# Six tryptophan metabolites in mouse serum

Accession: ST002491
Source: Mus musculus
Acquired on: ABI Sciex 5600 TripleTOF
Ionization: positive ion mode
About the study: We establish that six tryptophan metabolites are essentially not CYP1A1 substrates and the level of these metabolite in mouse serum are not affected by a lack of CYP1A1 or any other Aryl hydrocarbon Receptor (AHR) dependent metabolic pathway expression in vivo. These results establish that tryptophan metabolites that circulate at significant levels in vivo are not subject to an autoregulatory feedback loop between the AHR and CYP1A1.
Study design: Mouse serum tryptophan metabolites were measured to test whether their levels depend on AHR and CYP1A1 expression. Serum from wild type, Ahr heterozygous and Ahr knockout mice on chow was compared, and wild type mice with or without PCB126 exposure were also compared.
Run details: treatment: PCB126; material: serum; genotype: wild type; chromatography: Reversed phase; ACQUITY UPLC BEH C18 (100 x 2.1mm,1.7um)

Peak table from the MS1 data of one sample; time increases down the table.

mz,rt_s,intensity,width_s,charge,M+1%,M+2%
202.119,105,2.5e2,19,-,-,-
270.922,107,5.9e2,29,-,-,-
419.034,107,4.6e2,17,-,-,-
311.544,107,3.8e2,33,-,-,-
145.965,107,3.2e2,29,-,-,-
355.019,107,3.2e2,26,-,-,-
208.930,107,3.1e2,26,-,-,-
417.023,107,3.1e2,17,-,-,-
471.041,107,2.9e2,17,-,-,-
215.979,107,2.7e2,19,-,-,-
182.030,107,2.5e2,17,-,-,-
261.980,107,2.5e2,19,-,-,-
511.348,107,2.4e2,38,-,-,-
322.072,107,2.4e2,19,-,-,-
334.970,107,2.3e2,10,-,-,-
387.201,107,2.2e2,24,-,-,-
413.269,107,2.2e2,33,-,-,-
203.184,107,2.0e2,10,-,-,-
326.121,107,1.9e2,19,-,-,-
102.092,107,1.3e2,24,-,-,-
334.044,109,1.1e3,55,-,-,-
387.943,109,1.0e3,29,-,-,-
326.058,109,7.8e2,50,-,-,-
416.015,109,5.2e2,21,-,-,-
374.899,109,3.5e2,29,-,-,-
371.201,109,3.5e2,19,-,-,-
254.951,109,3.0e2,29,-,-,-
712.132,109,2.8e2,31,-,-,-
292.903,109,2.7e2,26,-,-,-
197.078,109,2.6e2,40,-,-,-
456.993,109,2.5e2,19,-,-,-
426.896,109,2.4e2,26,-,-,-
119.997,109,1.7e2,17,-,-,-
275.008,112,1.8e3,26,1,18,-
259.030,112,1.3e3,26,1,25,-
162.997,112,1.1e3,26,-,-,-
393.035,112,9.9e2,26,-,-,-
189.955,112,7.7e2,29,-,-,-
406.005,112,6.1e2,19,-,-,-
343.172,112,5.5e2,48,-,-,-
307.983,112,4.4e2,21,-,-,-
765.045,112,3.9e2,29,-,-,-
364.981,112,3.8e2,21,-,-,-
401.049,112,3.1e2,14,-,-,-
184.981,112,2.2e2,31,-,-,-
238.973,112,1.9e2,29,-,-,-
261.144,112,1.9e2,17,-,-,-
231.967,112,1.7e2,21,-,-,-
372.977,114,1.6e3,26,1,29,-
357.001,114,1.1e3,31,1,31,35
213.980,114,8.2e2,29,-,-,-
377.057,114,7.0e2,26,-,-,-
292.981,114,6.3e2,24,-,-,-
409.924,114,6.1e2,29,-,-,-
272.969,114,4.7e2,36,-,-,-
431.904,114,4.6e2,24,-,-,-
230.983,114,3.5e2,17,-,-,-
410.925,114,3.4e2,21,-,-,-
294.977,114,3.0e2,24,-,-,-
312.961,114,2.6e2,17,-,-,-
325.949,114,2.3e2,19,-,-,-
102.026,114,2.2e2,21,-,-,-
269.567,114,1.9e2,21,-,-,-
271.145,117,1.3e3,45,-,-,-
217.951,117,7.9e2,24,-,-,-
258.979,117,2.9e2,26,-,-,-
157.083,117,2.7e2,59,-,-,-
379.055,117,2.5e2,29,-,-,-
296.990,117,2.5e2,21,-,-,-
185.078,117,2.0e2,29,-,-,-
388.947,119,6.5e2,31,1,40,-
227.089,119,3.1e2,45,-,-,-
59.049,119,2.7e2,57,-,-,-
156.980,121,5.1e2,31,-,-,-
243.120,121,4.5e2,48,-,-,-
335.126,121,4.0e2,40,-,-,-
154.047,121,4.0e2,12,-,-,-
218.958,121,3.8e2,26,-,-,-
199.940,121,3.2e2,26,-,-,-
187.008,121,3.1e2,21,-,-,-
416.939,121,2.2e2,14,-,-,-
271.117,121,2.0e2,19,-,-,-
56.012,121,1.6e2,57,-,-,-
394.021,124,6.8e2,14,-,-,-
318.071,124,5.9e2,45,2,42,-
372.103,124,4.5e2,45,-,-,-
380.980,124,4.0e2,10,-,-,-
475.289,124,3.1e2,45,-,-,-
362.008,124,3.1e2,38,-,-,-
200.947,124,3.0e2,17,-,-,-
211.094,124,2.4e2,38,-,-,-
171.945,124,2.3e2,19,-,-,-
583.404,124,1.8e2,17,-,-,-
275.993,126,5.3e2,19,-,-,-
277.000,126,5.2e2,14,-,-,-
261.029,126,4.1e2,36,-,-,-
373.964,126,3.0e2,10,-,-,-
319.070,126,2.9e2,24,-,-,-
316.180,126,2.4e2,38,-,-,-
820.872,126,2.3e2,19,-,-,-
437.003,126,1.9e2,14,-,-,-
89.940,126,1.5e2,14,-,-,-
280.995,128,2.8e2,14,-,-,-
240.971,128,2.7e2,14,-,-,-
525.363,131,3.4e2,17,-,-,-
186.957,131,3.2e2,17,-,-,-
381.965,131,1.9e2,12,-,-,-
127.036,133,8.3e2,14,-,-,-
204.980,133,7.0e2,17,-,-,-
149.019,133,4.0e2,26,-,-,-
409.281,133,3.8e2,52,-,-,-
185.042,133,3.6e2,21,-,-,-
337.222,133,3.2e2,48,-,-,-
306.004,133,2.7e2,14,-,-,-
194.950,133,2.2e2,12,-,-,-
231.084,136,1.7e3,12,-,-,-
388.110,136,1.1e3,21,-,-,-
203.972,136,7.8e2,19,-,-,-
345.020,136,6.5e2,14,-,-,-
367.271,136,5.8e2,83,-,-,-
217.988,136,4.7e2,10,-,-,-
174.124,136,3.7e2,19,-,-,-
338.030,136,3.6e2,14,-,-,-
218.995,136,3.3e2,12,-,-,-
280.095,136,3.0e2,17,-,-,-
171.063,136,2.6e2,52,-,-,-
505.333,136,2.3e2,17,-,-,-
291.106,138,2.2e3,7,-,-,-
152.056,138,1.2e3,7,-,-,-
262.013,138,9.5e2,19,-,-,-
241.155,138,7.3e2,12,-,-,-
69.070,138,6.9e2,10,-,-,-
175.047,138,6.6e2,14,-,-,-
351.096,138,4.6e2,10,-,-,-
173.030,138,3.5e2,24,-,-,-
313.140,138,2.5e2,10,-,-,-
154.083,140,1.5e3,12,-,-,-
351.239,140,1.1e3,17,-,-,-
155.083,140,1.1e3,7,-,-,-
136.039,140,9.5e2,14,-,-,-
425.313,140,7.5e2,17,-,-,-
362.159,140,6.9e2,14,-,-,-
131.690,140,4.7e2,10,-,-,-
175.976,140,4.6e2,14,-,-,-
234.099,140,4.5e2,17,-,-,-
420.163,140,3.7e2,19,-,-,-
87.044,140,3.7e2,38,-,-,-
237.088,140,3.1e2,19,-,-,-
56.964,140,2.5e2,26,-,-,-
221.092,143,9.7e2,10,-,-,-
302.138,143,7.5e2,10,-,-,-
322.223,143,6.5e2,12,-,-,-
428.086,143,4.7e2,21,-,-,-
429.086,143,3.7e2,14,-,-,-
345.190,143,3.4e2,36,-,-,-
162.055,145,1.0e3,10,-,-,-
316.138,145,8.2e2,10,-,-,-
176.066,145,6.1e2,14,-,-,-
169.045,145,4.9e2,12,-,-,-
287.077,145,4.8e2,10,-,-,-
143.956,145,4.7e2,57,-,-,-
191.081,147,1.8e3,12,-,-,-
469.107,147,1.7e3,7,-,-,-
641.153,147,9.3e2,19,-,-,-
192.087,147,6.4e2,10,-,-,-
163.077,147,3.4e2,12,-,-,-
413.267,147,3.1e2,29,-,-,-
298.115,150,8.3e2,7,-,-,-
131.930,150,4.4e2,147,-,-,-
189.007,150,3.9e2,29,-,-,-
155.003,150,2.9e2,21,-,-,-
404.141,150,2.7e2,19,-,-,-
127.039,150,2.4e2,14,-,-,-
131.967,150,2.0e2,17,-,-,-
655.172,152,1.7e3,14,1,28,-
328.090,152,6.8e2,10,-,-,-
173.079,155,7.7e2,7,-,-,-
297.110,155,5.5e2,12,-,-,-
484.118,155,4.9e2,24,-,-,-
122.964,155,3.9e2,40,-,-,-
281.075,155,3.3e2,14,-,-,-
483.354,155,3.0e2,29,-,-,-
820.874,155,2.5e2,12,-,-,-
533.332,155,2.3e2,38,-,-,-
245.100,155,2.2e2,14,-,-,-
204.124,155,1.5e2,21,-,-,-
128.969,155,1.5e2,12,-,-,-
418.195,157,9.1e2,7,-,-,-
290.137,157,8.7e2,10,-,-,-
239.100,157,7.3e2,10,-,-,-
185.078,157,4.9e2,21,-,-,-
201.074,157,4.8e2,10,-,-,-
413.127,157,3.8e2,12,-,-,-
257.100,157,2.8e2,7,-,-,-
445.241,157,2.7e2,14,-,-,-
122.096,157,2.5e2,10,-,-,-
275.163,157,2.3e2,21,-,-,-
68.994,157,2.2e2,26,-,-,-
136.927,157,2.2e2,21,-,-,-
393.295,157,2.1e2,14,-,-,-
